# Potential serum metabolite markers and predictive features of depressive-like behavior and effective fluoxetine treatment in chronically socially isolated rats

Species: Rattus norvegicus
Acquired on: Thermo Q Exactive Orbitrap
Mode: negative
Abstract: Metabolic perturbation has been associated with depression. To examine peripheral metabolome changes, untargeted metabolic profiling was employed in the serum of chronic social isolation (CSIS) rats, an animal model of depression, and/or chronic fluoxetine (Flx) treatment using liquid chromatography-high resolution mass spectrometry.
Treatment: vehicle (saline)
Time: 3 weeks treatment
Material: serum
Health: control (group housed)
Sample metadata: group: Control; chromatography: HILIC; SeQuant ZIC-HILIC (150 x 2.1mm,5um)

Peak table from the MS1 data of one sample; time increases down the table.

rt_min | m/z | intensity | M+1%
15.17 | 296.123 | 1.5e4 | -
15.17 | 205.003 | 1.1e4 | -
15.17 | 172.831 | 9.8e3 | -
15.17 | 138.057 | 8.1e3 | -
15.23 | 217.120 | 8.8e4 | -
15.23 | 89.016 | 5.2e4 | -
15.23 | 223.109 | 4.7e4 | -
15.23 | 286.104 | 3.0e4 | -
15.23 | 102.990 | 2.5e4 | -
15.23 | 148.951 | 1.7e4 | -
15.23 | 315.018 | 1.6e4 | -
15.23 | 110.001 | 8.6e3 | -
15.28 | 130.985 | 1.2e5 | 17
15.28 | 214.132 | 1.2e5 | 7
15.28 | 221.061 | 1.1e5 | -
15.28 | 315.167 | 7.2e4 | -
15.28 | 294.179 | 1.2e4 | -
15.28 | 213.911 | 1.1e4 | -
15.28 | 164.036 | 9.7e3 | -
15.28 | 158.998 | 8.8e3 | -
15.34 | 174.003 | 3.7e5 | -
15.34 | 239.017 | 3.4e5 | 4
15.34 | 283.105 | 1.5e5 | 14
15.34 | 243.024 | 1.4e5 | -
15.34 | 247.031 | 1.3e5 | -
15.34 | 89.035 | 6.7e4 | -
15.34 | 254.112 | 4.9e4 | -
15.34 | 194.140 | 3.8e4 | -
15.34 | 260.998 | 3.1e4 | -
15.34 | 249.027 | 1.4e4 | -
15.34 | 199.023 | 1.1e4 | -
15.34 | 269.013 | 1.0e4 | -
15.34 | 196.055 | 9.8e3 | -
15.34 | 128.073 | 8.4e3 | -
15.39 | 75.009 | 3.6e5 | -
15.39 | 89.003 | 5.5e4 | -
15.45 | 187.121 | 1.0e5 | -
15.45 | 122.074 | 2.8e4 | -
15.45 | 131.084 | 2.2e4 | -
15.45 | 242.115 | 1.6e4 | -
